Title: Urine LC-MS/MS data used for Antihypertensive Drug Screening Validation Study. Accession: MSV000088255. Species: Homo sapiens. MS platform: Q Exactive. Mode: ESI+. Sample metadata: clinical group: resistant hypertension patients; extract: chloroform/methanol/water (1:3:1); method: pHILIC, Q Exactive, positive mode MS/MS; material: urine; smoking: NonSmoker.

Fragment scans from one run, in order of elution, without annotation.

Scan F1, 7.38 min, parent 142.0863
142.0865 [999]
68.0497 [683]
96.0809 [654]
72.0812 [150]
100.0754 [117]
56.0497 [68]
82.0652 [42]
114.0911 [30]
86.0604 [28]

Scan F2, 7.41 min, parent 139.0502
121.0394 [999]
93.0445 [425]
56.9652 [144]
139.0501 [72]
66.0339 [60]

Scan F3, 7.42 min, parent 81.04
54.0343 [999]
53.9978 [362]

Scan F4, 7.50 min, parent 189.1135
107.0603 [999]
189.1121 [659]
148.0868 [496]
66.0341 [495]
64.9273 [131]
123.9648 [64]

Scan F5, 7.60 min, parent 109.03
62.9900 [999]
65.0059 [461]
109.0318 [377]

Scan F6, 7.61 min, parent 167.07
85.0650 [999]
67.0543 [151]
167.0720 [86]
57.0700 [51]
149.0625 [49]
125.0903 [41]

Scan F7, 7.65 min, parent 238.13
191.8783 [999]
214.8947 [492]
64.9275 [481]
117.0546 [183]
197.0663 [77]
173.8671 [51]
140.0460 [46]
57.0338 [43]

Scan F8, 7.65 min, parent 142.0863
142.0865 [999]
68.0497 [804]
96.0809 [639]
56.0499 [45]

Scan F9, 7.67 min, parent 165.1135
107.0604 [999]
124.0868 [638]
148.0869 [602]
66.0340 [392]
165.1131 [374]
83.0599 [125]
59.0493 [99]
84.0444 [98]
85.0523 [41]

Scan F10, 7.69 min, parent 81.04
54.0343 [999]
53.9977 [347]

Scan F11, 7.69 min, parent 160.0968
100.0753 [999]
142.0861 [758]
96.0806 [152]
68.0496 [148]
160.0966 [121]
114.0911 [88]
70.0654 [88]
56.0498 [87]
86.0602 [84]
55.0547 [77]
98.0600 [49]

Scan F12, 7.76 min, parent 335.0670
313.0838 [999]
335.0688 [363]
314.0899 [152]
206.0244 [77]
295.0740 [58]
212.1044 [54]
152.0323 [52]
315.0840 [48]
232.1532 [47]
304.1276 [43]

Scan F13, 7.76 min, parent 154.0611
154.0613 [999]
112.0510 [928]
95.0241 [715]
68.0130 [491]
136.0513 [393]
126.0554 [118]
69.0451 [94]
108.0442 [69]
110.0597 [59]

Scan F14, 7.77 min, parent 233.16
85.0285 [999]
233.1591 [640]
86.0317 [629]
174.0836 [160]
173.0815 [61]
210.8998 [47]
107.0488 [43]
61.0845 [40]

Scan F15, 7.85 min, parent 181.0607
135.0556 [999]
181.0614 [510]
107.0603 [162]
111.0317 [155]
80.0491 [145]
106.0370 [90]
108.0442 [90]
69.0334 [79]
96.0442 [51]
71.0491 [50]
56.9651 [45]

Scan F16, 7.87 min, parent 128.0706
128.0712 [999]
86.0596 [974]
82.0652 [633]
72.0446 [500]
100.0753 [499]
100.0394 [363]
57.0451 [347]
69.0334 [40]

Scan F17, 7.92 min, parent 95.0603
53.9978 [999]
54.0343 [854]
95.0602 [841]
68.0497 [192]

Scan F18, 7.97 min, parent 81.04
54.0342 [999]
53.9977 [312]

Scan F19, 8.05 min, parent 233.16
85.0286 [999]
233.1591 [607]
86.0315 [552]
174.0836 [174]
173.0815 [101]
187.8831 [61]

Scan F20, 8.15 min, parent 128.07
57.0452 [999]
82.0652 [437]
86.0597 [398]

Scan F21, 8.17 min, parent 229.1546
229.1531 [999]
70.0650 [603]
142.0866 [272]
96.0809 [81]
58.0652 [78]
60.0811 [48]
114.0552 [39]
114.0911 [26]

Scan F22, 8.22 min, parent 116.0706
116.0710 [999]
98.0601 [584]
55.0183 [376]
70.0650 [342]
98.0961 [98]
55.0547 [88]
72.0810 [71]
99.1045 [66]
68.0496 [55]
69.0334 [30]
84.0809 [24]

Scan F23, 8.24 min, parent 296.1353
137.0456 [999]
85.0286 [316]
107.0488 [67]
110.0345 [50]

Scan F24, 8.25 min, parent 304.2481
111.1174 [999]
69.0699 [784]
199.1706 [115]
55.0547 [112]
53.0026 [45]

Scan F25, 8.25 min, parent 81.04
54.0343 [999]
53.9978 [340]

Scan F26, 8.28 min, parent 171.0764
171.0773 [999]
96.0684 [958]
125.0705 [837]
95.0600 [318]
125.1076 [318]
97.0756 [310]
81.0447 [124]
121.9664 [92]
128.0822 [76]
144.9820 [57]
86.0602 [51]
141.0656 [49]

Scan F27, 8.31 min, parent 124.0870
124.0866 [999]
96.0444 [224]
83.0599 [185]
81.0571 [25]
53.0389 [20]

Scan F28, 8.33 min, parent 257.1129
257.1134 [999]
108.0444 [609]
125.0706 [357]
240.0876 [219]
80.0492 [197]
82.0653 [153]
53.0390 [106]
149.0232 [73]
212.0961 [71]
109.0527 [53]
69.0334 [31]
81.0571 [30]
111.0553 [27]
126.0795 [26]
96.0443 [25]

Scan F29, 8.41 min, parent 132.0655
72.0446 [999]
90.0550 [475]
114.0553 [455]
88.0761 [250]
55.0179 [218]
70.0649 [154]
114.0911 [119]
58.0655 [59]

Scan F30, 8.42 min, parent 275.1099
275.1095 [999]
234.0771 [640]
144.9930 [244]
112.0735 [38]
128.9529 [26]

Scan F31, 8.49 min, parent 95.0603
95.0600 [999]
53.9977 [923]
54.0343 [737]
68.0497 [262]

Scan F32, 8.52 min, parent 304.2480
111.1174 [999]
69.0699 [700]
55.0547 [113]
199.1684 [109]
53.0027 [59]

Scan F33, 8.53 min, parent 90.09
72.0810 [999]
90.0912 [507]
70.0650 [104]

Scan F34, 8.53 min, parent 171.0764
171.0773 [999]
96.0684 [852]
125.0706 [490]
95.0601 [371]
97.0757 [155]
125.1076 [127]
68.0497 [44]
81.0448 [43]

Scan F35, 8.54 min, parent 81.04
54.0343 [999]
53.9978 [432]

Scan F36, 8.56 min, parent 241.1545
241.1532 [999]
58.0656 [290]
84.0810 [143]
70.0651 [59]
196.0961 [37]
125.0230 [34]
128.1071 [30]
125.1076 [17]
98.0960 [16]

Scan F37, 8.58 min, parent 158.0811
98.0600 [999]
116.0709 [592]
70.0655 [523]
112.0757 [312]
158.0813 [249]
56.0497 [241]
55.0182 [203]
140.0712 [118]
112.1117 [117]
58.0655 [99]
98.0960 [98]
70.0399 [81]
117.1026 [77]
102.0547 [70]
59.0493 [59]
108.0165 [52]
74.0964 [48]
71.0491 [47]
72.0810 [44]
55.9730 [40]
62.0633 [40]

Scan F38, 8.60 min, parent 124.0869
124.0867 [999]
96.0443 [134]
83.0599 [116]
60.9074 [18]

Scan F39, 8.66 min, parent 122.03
105.0007 [999]
62.9900 [545]
59.0368 [266]
61.0108 [216]
105.0702 [80]
77.0051 [78]
62.9293 [54]
113.9075 [54]
71.9708 [42]
50.9378 [41]

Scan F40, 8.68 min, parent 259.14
114.0657 [999]
146.0819 [594]
84.0810 [365]

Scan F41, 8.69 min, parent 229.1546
229.1531 [999]
70.0650 [619]
142.0866 [241]
96.0808 [72]
58.0656 [72]
60.0810 [47]
114.0556 [37]
68.0496 [26]

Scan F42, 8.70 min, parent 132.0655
72.0445 [999]
114.0551 [662]
90.0547 [350]
55.0183 [220]
86.0603 [94]
88.0760 [89]
58.0655 [44]

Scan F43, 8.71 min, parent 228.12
114.0656 [999]
115.0694 [810]
115.0623 [147]

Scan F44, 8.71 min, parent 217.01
193.9981 [999]
62.9294 [430]
217.0136 [160]
122.9616 [132]
123.9820 [63]
72.0804 [52]

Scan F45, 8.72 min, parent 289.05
193.9983 [999]
289.0478 [579]
62.9295 [420]
122.9617 [162]
114.0658 [116]
217.0140 [100]
123.9823 [91]
112.0496 [66]
151.9752 [40]

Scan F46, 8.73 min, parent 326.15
194.1034 [999]
124.0501 [176]
167.0557 [114]
213.0993 [43]

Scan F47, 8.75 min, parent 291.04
195.9973 [999]
291.0438 [605]
64.9275 [497]
124.9593 [162]
219.0139 [117]
125.9802 [81]
112.0510 [62]
177.9866 [53]

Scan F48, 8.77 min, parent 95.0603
53.9978 [999]
95.0601 [894]
54.0343 [670]
68.0498 [240]

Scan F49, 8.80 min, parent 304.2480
111.1163 [999]
69.0700 [862]
55.0548 [119]
199.1680 [108]
85.0286 [73]
53.0027 [63]

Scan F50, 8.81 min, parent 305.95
193.9982 [999]
282.9334 [896]
62.9294 [499]
187.8831 [401]
305.9470 [143]
217.0135 [105]
122.9616 [104]
56.9651 [59]
123.9819 [58]
188.0347 [57]

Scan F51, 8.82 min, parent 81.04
54.0342 [999]
53.9977 [420]
